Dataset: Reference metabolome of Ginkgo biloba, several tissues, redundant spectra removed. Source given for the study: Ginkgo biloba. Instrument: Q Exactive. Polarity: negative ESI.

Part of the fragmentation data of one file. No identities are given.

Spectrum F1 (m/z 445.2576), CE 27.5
57.0332:6 93.0332:3 106.0410:4 107.0489:7 113.0956:2 119.0490:8 121.0284:6 137.0230:2 155.0338:4 205.1595:5 219.1389:6 233.1544:9 251.2012:2 255.2337:2 301.2535:3 317.2487:34 319.2644:61 320.2672:2 325.2543:9 343.2643:24 357.2805:40 363.2545:100 364.2578:3 383.2958:17 387.2544:32 401.2697:3 427.2867:11

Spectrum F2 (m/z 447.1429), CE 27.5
72.9917:100 111.0438:6 125.0235:2 163.0753:3 207.0658:8 207.1021:3 275.1660:3 285.0405:4 319.1552:32 320.1581:2 359.2070:2 409.1498:6 411.1665:73 412.1704:5 447.1418:5

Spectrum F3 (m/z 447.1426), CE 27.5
59.0124:3 72.9916:100 111.0437:2 151.0024:4 207.0654:5 243.0297:3 255.0298:7 271.0246:12 300.0274:18 301.0350:14 319.1551:20 337.1654:8 411.1662:76 412.1687:5

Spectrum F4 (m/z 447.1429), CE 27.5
59.0125:10 71.0123:6 72.9917:59 73.0280:8 89.0231:7 101.0230:6 109.0281:21 113.0232:5 123.0439:5 125.0232:8 139.0391:5 148.0520:8 149.0446:4 165.1275:4 217.1602:4 231.1751:18 237.0556:5 247.1703:4 253.0507:32 254.0583:68 255.0657:17 257.1544:9 263.1299:4 275.1653:20 281.0817:4 293.0832:9 293.1758:22 315.1818:5 319.1557:21 337.1660:94 338.1678:4 403.1190:76 404.1232:6 409.1502:6 411.1663:100 412.1685:6

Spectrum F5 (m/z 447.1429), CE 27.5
72.9917:100 111.0438:6 125.0235:2 163.0753:3 207.0658:8 207.1021:3 275.1660:3 285.0405:4 319.1552:32 320.1581:2 359.2070:2 409.1498:6 411.1665:73 412.1704:5 447.1418:5

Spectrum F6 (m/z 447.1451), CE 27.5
59.0125:2 78.9576:25 96.9683:4 117.0335:7 119.0491:2 145.0283:50 146.0364:9 147.0441:66 149.0598:4 152.9948:52 171.0060:3 173.0238:6 175.0393:18 201.0187:100 202.0253:5 202.0632:3 202.0994:2 203.0346:9 217.1228:8 244.1111:8 245.1182:42 279.2343:2 375.1597:2 419.1508:6 447.1445:24

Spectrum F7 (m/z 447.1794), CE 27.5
59.0124:100 71.0124:50 72.9915:19 73.0279:24 75.0072:15 85.0281:35 89.0229:49 93.0331:22 96.9586:15 99.0072:15 101.0229:48 108.0207:15 109.0283:45 113.0229:17 125.0229:20 131.0339:12 135.0439:20 147.0439:11 153.0184:33 159.9149:10 161.0441:15 172.0525:11 175.0392:17 179.0340:11 201.0561:17 251.0723:10 269.0820:11 272.1046:12 286.1207:15 287.1295:44 315.1820:63 387.1082:58 409.1533:13 411.2057:12 429.2295:13 430.7453:13

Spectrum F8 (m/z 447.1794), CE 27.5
59.0125:100 71.0126:46 72.9917:98 81.0332:31 85.0281:32 93.0332:30 101.0231:26 107.0128:20 109.0281:59 125.0231:30 135.0440:78 137.0236:18 151.0029:69 152.0103:71 153.0182:77 165.0544:36 167.0340:46 269.0461:20 287.1301:49 314.1500:24 315.1809:37 384.1009:27 387.1098:66 403.1132:24 409.1491:35 411.1645:29 429.1363:28 447.1727:33

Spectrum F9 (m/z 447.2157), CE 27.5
59.0124:5 61.9869:3 78.9576:49 96.9682:5 145.0283:2 150.9791:2 152.9948:100 171.0055:5 447.2146:15

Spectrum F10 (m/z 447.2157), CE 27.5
59.0124:5 61.9869:3 78.9576:49 96.9682:5 145.0283:2 150.9791:2 152.9948:100 171.0055:5 447.2146:15

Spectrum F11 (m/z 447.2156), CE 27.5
57.9826:15 59.0124:89 61.9868:15 71.0124:24 78.9576:18 89.0234:19 93.0329:20 95.0491:18 102.0158:15 105.0335:17 107.0484:15 119.0488:25 121.0280:23 133.0283:79 134.0366:33 135.0439:62 137.0231:17 145.0283:48 152.9941:34 155.0340:18 160.0155:16 161.0232:100 163.0401:18 177.0181:26 179.0341:43 249.1871:70 291.1975:60 362.6628:19 432.2493:25

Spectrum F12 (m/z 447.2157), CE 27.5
59.0124:19 67.0240:2 71.0124:17 78.9576:4 89.0230:6 101.0228:3 109.0290:2 117.0335:3 133.0283:22 134.0354:3 137.0233:2 145.0287:5 152.9946:3 160.0145:3 163.0390:6 177.0185:9 249.1857:100 259.0951:2 263.2015:3 273.1871:5 277.9403:2 291.1973:11 321.2081:5 432.2488:3

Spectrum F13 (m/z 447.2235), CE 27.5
57.0331:2 59.0124:16 69.0331:1 71.0124:30 72.9916:1 73.0280:17 75.0073:1 83.0124:6 85.0281:16 85.9994:1 87.0073:1 89.0230:7 95.0124:2 97.0281:2 99.0073:7 101.0230:33 109.0281:1 113.0230:15 115.0388:1 125.0231:2 129.0181:1 131.0338:2 143.0340:2 149.0445:2 159.0288:4 161.0445:18 233.0666:2 253.0506:1 254.0583:3 255.0656:1 293.0849:1 315.1815:29 316.1853:1 403.1195:4 409.1502:2 447.2238:100

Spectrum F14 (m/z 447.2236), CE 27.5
57.0332:2 59.0124:12 69.0331:1 71.0124:28 72.9917:1 73.0280:14 75.0072:1 81.0330:1 83.0124:5 85.0281:14 87.0075:2 89.0229:6 95.0124:2 97.0281:2 99.0073:6 101.0230:28 113.0231:14 115.0387:1 125.0231:2 129.0179:1 131.0337:1 143.0336:2 149.0442:1 153.1276:1 159.0289:3 161.0445:17 233.0659:1 254.0585:1 293.0867:1 315.1816:27 316.1850:1 403.1211:1 447.2238:100

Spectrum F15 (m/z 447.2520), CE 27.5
78.9576:16 110.9838:4 152.9946:26 185.0216:4 279.2330:100 280.2367:3 447.2529:9

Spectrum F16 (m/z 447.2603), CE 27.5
59.0124:87 91.0385:3 269.2123:9 287.2228:52 288.2269:2 329.2335:100 330.2366:5

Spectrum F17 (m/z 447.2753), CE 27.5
105.0333:5 132.0204:9 133.0283:27 134.0362:18 135.0440:6 137.0231:4 148.0517:4 160.0155:48 161.0235:11 161.0597:5 175.0391:100 176.0424:3 178.0264:2 179.0341:4 193.0499:8 247.0974:3 261.1137:2 271.2279:12 317.1765:2 345.2076:5 347.2585:2 415.2497:9 447.2755:83

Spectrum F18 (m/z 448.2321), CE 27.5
61.9870:10 121.0286:3 232.1770:2 233.1919:6 258.1943:4 261.1873:7 301.2548:4 317.2487:43 318.2577:2 319.2642:78 320.2681:3 322.2750:2 326.2576:4 363.2545:100 364.2579:4 365.2649:2 366.2641:2 388.2584:15 448.2307:29

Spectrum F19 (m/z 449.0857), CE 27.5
58.0045:3 59.0124:5 165.0548:14 214.0634:3 217.1597:5 234.0685:10 237.0550:8 245.1554:4 265.0509:2 271.1342:16 273.1506:5 281.0456:31 286.0484:2 289.1436:2 296.0685:2 301.0721:3 309.0406:29 324.0635:7 333.1357:7 337.0357:16 352.0590:70 353.0628:4 361.1284:3 367.0824:100 368.0842:4

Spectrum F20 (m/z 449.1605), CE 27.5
131.0490:8 132.0568:3 133.0647:75 159.0440:10 161.0598:100 162.0634:2 177.0548:5 187.0396:4 205.0500:46 217.1229:16 243.1024:19 271.1336:4 405.1710:3 449.1603:48

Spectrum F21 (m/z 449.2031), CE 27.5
58.0046:3 59.0124:100 69.0333:2 71.0124:37 72.9917:2 73.0281:3 81.0331:7 83.0125:3 85.0281:9 89.0230:52 95.0127:2 99.0438:14 101.0230:31 107.0852:9 113.0231:17 115.0386:7 119.0337:26 125.0233:3 131.0341:3 143.0338:8 145.1828:2 149.0445:3 161.0445:4 171.1175:2 179.0554:11 189.1273:2 233.1186:2 259.0604:4 269.1392:6 287.0564:3 331.1411:3 431.1923:2 449.2031:88

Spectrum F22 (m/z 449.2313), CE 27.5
78.9576:46 96.9682:5 152.9948:100 171.0055:4 449.2309:16

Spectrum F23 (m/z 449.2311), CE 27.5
59.0124:2 78.9576:66 96.9682:6 145.0283:2 150.9791:2 152.9947:100 171.0054:3 271.1344:2 449.2307:28

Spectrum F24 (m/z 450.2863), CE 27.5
59.0124:8 71.0124:13 71.0488:20 72.0077:3 83.0126:2 87.0073:25 88.0390:14 98.0232:3 111.0074:7 117.0331:10 119.0490:12 121.0284:4 126.0911:12 128.0704:89 129.0183:2 144.0292:6 145.0283:25 146.0811:12 162.0305:2 163.0386:7 172.0603:2 200.0921:100 201.0959:2 218.1029:12 249.1859:94 277.2171:22 389.2347:2 413.2354:2 414.2375:5 415.2493:64 450.2869:53

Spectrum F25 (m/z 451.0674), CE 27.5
57.0332:16 59.0124:48 65.0381:7 71.0124:9 99.0438:18 105.0331:7 109.0281:49 121.0284:8 125.0232:10 149.0233:20 158.0361:7 161.0234:12 174.0311:17 175.0390:34 177.0548:15 186.0315:9 187.0396:8 199.0757:42 202.0265:22 203.0339:16 209.0608:9 212.0476:13 213.0556:11 225.0557:12 227.0366:20 227.0709:100 229.0138:35 230.0216:73 231.0295:32 243.0288:8 243.0659:7 253.0509:20 271.0619:12 363.0876:28 379.0821:27 407.0774:29

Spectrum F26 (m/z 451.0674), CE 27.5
57.0332:16 59.0124:48 65.0381:7 71.0124:9 99.0438:18 105.0331:7 109.0281:49 121.0284:8 125.0232:10 149.0233:20 158.0361:7 161.0234:12 174.0311:17 175.0390:34 177.0548:15 186.0315:9 187.0396:8 199.0757:42 202.0265:22 203.0339:16 209.0608:9 212.0476:13 213.0556:11 225.0557:12 227.0366:20 227.0709:100 229.0138:35 230.0216:73 231.0295:32 243.0288:8 243.0659:7 253.0509:20 271.0619:12 363.0876:28 379.0821:27 407.0774:29

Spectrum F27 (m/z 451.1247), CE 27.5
81.0332:2 83.0125:4 95.0487:2 96.9585:5 97.0280:6 109.0281:22 121.0281:4 123.0439:15 125.0232:17 135.0440:2 137.0231:14 139.0392:5 149.0236:4 151.0392:10 159.0443:2 161.0597:6 162.0316:2 164.0107:3 165.0182:4 167.0338:2 175.0756:2 179.0348:7 187.0391:6 188.0467:5 202.0635:3 203.0707:14 205.0503:8 221.0819:3 227.0713:2 241.0017:6 245.0818:18 289.0719:100 290.0750:3 331.0826:3 451.1251:8

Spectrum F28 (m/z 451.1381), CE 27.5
57.0331:14 59.0124:43 71.0124:35 72.9917:4 73.0281:14 83.0125:4 85.0282:12 87.0072:4 89.0229:28 99.0075:7 101.0230:26 109.0280:9 113.0232:14 119.0341:6 125.0234:10 127.0753:4 141.9815:13 161.0448:9 165.0183:5 199.0762:4 227.0703:10 229.0143:4 230.0224:6 233.0669:5 259.0253:6 274.0482:6 277.1093:4 283.1189:15 285.0408:10 293.0888:8 297.0411:5 307.1401:36 349.1506:17 389.1826:5 415.1613:100 451.1343:54

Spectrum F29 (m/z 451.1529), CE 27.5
108.0201:4 111.0071:2 152.0103:9 167.0340:100

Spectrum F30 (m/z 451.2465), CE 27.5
119.0489:14 121.0280:5 133.0646:3 175.1117:2 323.2386:3 325.2540:44 326.2569:4 369.2437:100 370.2463:7

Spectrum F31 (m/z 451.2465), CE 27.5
106.0410:2 107.0488:2 119.0489:15 121.0282:5 133.0647:5 323.2385:4 325.2539:46 326.2577:3 369.2437:100 370.2467:8

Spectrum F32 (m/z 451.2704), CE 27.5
59.0124:4 93.0332:5 173.0447:8 277.2174:100 278.2203:3 415.2487:2

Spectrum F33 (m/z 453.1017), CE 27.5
78.9576:89 96.9683:3 110.9839:100

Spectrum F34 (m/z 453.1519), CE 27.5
74.0231:2 84.0440:4 96.9588:2 99.0802:10 101.0595:8 101.0706:4 116.0490:4 134.0599:2 136.0392:3 136.0518:5 157.0610:9 160.0394:5 163.1118:15 165.1274:16 175.1122:2 178.0992:3 193.1226:39 201.0508:4 218.1181:4 220.1345:3 236.1298:7 246.1008:30 278.0912:3 285.1612:3 303.1716:24 306.1582:2 321.1820:100 322.1863:3 347.1632:6 365.1725:16 391.1516:3 409.1622:2 453.1516:53

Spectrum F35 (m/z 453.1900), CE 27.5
54.0786:5 59.0124:100 61.9869:19 68.9143:6 71.0125:16 73.0281:9 78.9916:8 89.0230:37 99.0438:11 101.0229:19 111.0188:20 113.0231:16 119.0337:20 128.9536:6 131.9700:8 147.0803:21 179.0551:23 247.1703:9 248.7869:8 351.1458:32 356.2033:10 380.4262:9 398.3639:11 407.1353:12 446.9539:11 453.1911:86

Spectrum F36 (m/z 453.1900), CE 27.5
59.0125:50 61.9869:41 71.0124:11 72.9916:13 73.0280:8 89.0231:8 93.0332:15 96.9587:20 113.0233:7 135.0438:7 137.0223:10 155.0344:8 169.0495:13 173.0445:33 174.0672:7 230.0944:8 231.1397:12 245.1545:8 251.0930:7 259.1340:7 287.1293:17 289.1450:8 305.1401:19 317.1405:11 320.0918:9 331.1204:10 333.1330:7 335.1502:14 349.1306:14 351.1450:76 363.1445:22 375.1075:13 389.1254:7 393.1184:26 407.1349:87 435.1296:100

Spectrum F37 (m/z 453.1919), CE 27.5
55.0176:10 59.0125:5 71.0489:5 83.0489:6 95.0487:16 97.0650:4 99.0076:5 107.0493:4 109.0645:14 119.0496:5 121.0648:6 123.0802:24 133.0651:9 135.0806:4 137.0962:11 144.0574:4 147.0446:4 147.0803:25 149.0600:9 161.0598:11 162.0685:6 163.0756:6 165.0911:90 167.0340:8 201.0556:4 209.0811:67 217.1228:100 219.1378:13 243.1025:27 261.1144:8 261.1500:4 281.1549:10 351.1462:6 365.2123:25 391.1932:4 409.2015:12

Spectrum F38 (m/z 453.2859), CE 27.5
59.0124:6 93.0331:4 173.0445:8 279.2328:100 280.2367:5 327.2694:3 417.0654:3 418.0600:3

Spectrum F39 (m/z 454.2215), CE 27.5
61.9869:10 106.0413:3 107.0493:6 119.0490:13 121.0281:7 133.0649:3 175.1122:3 204.9628:2 323.2379:3 325.2537:51 369.2438:100 370.2465:7 454.2226:14

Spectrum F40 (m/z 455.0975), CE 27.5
78.9576:75 96.9682:100 138.9789:5 198.0665:2 199.0005:14 212.0826:6 213.0163:12 241.0732:5 255.0886:8 455.0972:30
